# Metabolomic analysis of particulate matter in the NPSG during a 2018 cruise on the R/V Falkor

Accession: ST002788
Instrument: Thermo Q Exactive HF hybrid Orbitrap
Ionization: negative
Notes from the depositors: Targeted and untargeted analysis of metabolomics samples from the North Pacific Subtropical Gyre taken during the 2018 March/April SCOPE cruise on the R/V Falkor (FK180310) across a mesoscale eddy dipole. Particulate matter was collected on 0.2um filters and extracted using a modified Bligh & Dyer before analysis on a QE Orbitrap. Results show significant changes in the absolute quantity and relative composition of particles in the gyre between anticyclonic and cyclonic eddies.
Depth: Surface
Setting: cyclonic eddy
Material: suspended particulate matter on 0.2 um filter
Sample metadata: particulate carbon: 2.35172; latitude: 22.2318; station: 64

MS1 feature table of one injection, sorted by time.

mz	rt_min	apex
160.841	9.46	4.0e5
162.838	9.46	3.7e5
107.035	9.47	1.1e5
136.880	9.49	2.0e5
159.905	9.60	2.2e5
115.920	9.60	9.1e4
242.080	9.60	8.2e4
246.057	9.60	7.8e4
74.993	9.63	3.3e5
198.954	9.63	2.8e5
202.860	9.63	8.2e4
242.787	9.63	7.2e4
112.984	9.64	2.4e5
212.862	9.64	2.0e5
187.883	9.64	1.3e5
240.790	9.64	1.3e5
116.917	9.64	1.2e5
292.073	9.64	1.1e5
252.942	9.64	1.0e5
330.919	9.64	9.4e4
108.019	9.64	8.0e4
197.958	9.64	7.8e4
311.912	9.64	7.8e4
284.768	9.64	7.5e4
188.879	9.66	6.3e5
168.916	9.66	5.8e5
170.913	9.66	5.2e5
186.882	9.66	4.8e5
214.859	9.66	2.7e5
320.732	9.66	2.4e5
312.909	9.66	2.0e5
172.910	9.66	1.7e5
216.856	9.66	1.5e5
60.869	9.66	1.1e5
282.771	9.66	1.0e5
258.921	9.66	9.7e4
204.857	9.66	9.7e4
192.874	9.66	8.2e4
138.920	9.66	8.1e4
206.846	9.67	6.6e5
204.848	9.67	4.3e5
184.894	9.67	2.2e5
208.934	9.67	1.7e5
169.917	9.67	1.6e5
210.840	9.67	1.6e5
171.914	9.67	1.2e5
186.891	9.69	1.8e5
96.953	9.69	1.2e5
226.907	9.69	1.0e5
210.931	9.69	7.3e4
110.933	9.71	2.3e5
228.904	9.71	8.6e4
152.947	9.72	3.3e5
136.862	9.72	3.0e5
166.927	9.72	2.8e5
170.833	9.72	2.7e5
197.808	9.72	2.4e5
60.869	9.72	2.3e5
162.838	9.72	1.6e5
195.810	9.72	1.5e5
160.841	9.72	1.5e5
168.924	9.72	1.3e5
153.948	9.72	1.1e5
199.805	9.72	9.6e4
174.828	9.72	8.9e4
209.941	9.72	7.6e4
169.833	9.74	3.4e5
167.836	9.74	3.4e5
171.831	9.74	1.9e5
168.836	9.74	1.8e5
172.830	9.74	1.7e5
122.035	9.74	1.4e5
210.938	9.74	9.8e4
150.950	9.75	6.3e5
83.024	9.75	6.2e5
60.982	9.75	4.1e5
208.941	9.75	1.4e5
198.078	9.75	7.4e4
155.058	9.77	1.6e5
151.950	9.77	1.6e5
98.973	9.77	1.6e5
96.953	9.77	1.6e5
60.957	9.78	1.1e5
235.082	9.80	7.5e4
133.984	9.81	3.1e5
61.026	9.81	1.2e5
152.926	9.81	7.5e4
60.983	9.83	6.1e5
128.032	9.83	3.4e5
168.004	9.83	8.9e4
149.962	9.83	8.8e4
195.029	9.83	8.2e4
130.040	9.84	5.0e5
118.040	9.84	4.7e5
121.051	9.84	4.0e5
120.056	9.84	3.9e5
157.051	9.84	3.6e5
148.051	9.84	3.3e5
163.062	9.84	3.0e5
133.051	9.84	2.8e5
173.082	9.84	2.0e5
133.040	9.84	1.8e5
150.066	9.84	1.8e5
203.092	9.84	1.8e5
146.071	9.84	1.6e5
172.062	9.84	1.5e5
144.056	9.84	1.4e5
160.051	9.84	1.4e5
140.918	9.84	1.0e5
119.034	9.84	7.4e4
183.067	9.84	7.3e4
117.003	9.84	7.2e4
201.077	9.86	2.0e5
185.082	9.86	1.8e5
147.067	9.86	1.6e5
249.098	9.86	1.2e5
114.019	9.86	1.1e5
171.067	9.87	3.6e5
121.040	9.87	9.3e4
94.963	9.87	8.3e4
257.939	9.89	2.9e5
61.036	9.89	1.5e5
66.009	9.89	1.2e5
143.034	9.89	7.2e4
61.001	9.90	3.9e5
125.899	9.90	2.9e5
60.870	9.92	3.7e5
180.030	9.92	1.2e5
307.140	9.92	1.1e5
335.172	9.92	7.5e4
60.967	9.93	5.7e5
61.016	9.93	4.0e5
87.044	9.93	2.4e5
156.942	9.93	8.1e4
307.053	9.93	7.5e4
123.901	9.95	6.2e5
289.042	9.95	2.3e5
231.087	9.97	2.3e5
325.019	9.97	1.1e5
350.867	9.97	1.1e5
261.098	9.97	1.0e5
115.003	9.98	4.1e5
227.358	9.98	1.3e5
60.974	9.98	1.0e5
158.008	9.98	9.0e4
201.040	9.98	7.7e4
145.061	10.00	4.7e5
60.869	10.00	3.1e5
74.961	10.00	1.6e5
154.946	10.00	9.3e4
150.959	10.00	7.8e4
184.007	10.03	1.1e5
61.009	10.03	1.1e5
142.916	10.03	1.0e5
280.104	10.03	9.8e4
61.027	10.04	1.9e5
71.013	10.04	1.8e5
208.934	10.04	1.8e5
65.997	10.04	1.7e5
94.913	10.04	1.2e5
111.055	10.04	1.2e5
159.066	10.06	4.8e5
61.017	10.07	4.2e5
352.146	10.07	2.6e5
219.051	10.07	1.2e5
157.086	10.07	1.2e5
210.931	10.07	8.9e4
117.018	10.09	5.8e5
115.003	10.09	5.0e5
391.123	10.09	2.9e5
83.049	10.09	1.4e5
275.114	10.09	1.1e5
331.115	10.09	9.1e4
94.963	10.09	9.0e4
125.060	10.09	8.1e4
135.970	10.11	2.6e5
114.935	10.11	2.6e5
61.009	10.11	1.4e5
247.082	10.11	1.2e5
363.079	10.11	1.0e5
375.119	10.12	1.4e5
388.123	10.12	1.2e5
72.992	10.12	8.6e4
152.034	10.12	8.2e4
60.869	10.14	4.5e5
289.130	10.14	2.0e5
233.103	10.14	1.6e5
217.108	10.14	1.3e5
273.135	10.14	1.3e5
291.145	10.14	1.2e5
111.044	10.14	1.0e5
219.087	10.15	2.7e5
217.072	10.15	1.2e5
203.056	10.15	1.1e5
235.119	10.15	7.9e4
118.040	10.17	5.2e5
120.056	10.17	5.1e5
148.051	10.17	4.6e5
121.051	10.17	4.5e5
136.051	10.17	3.9e5
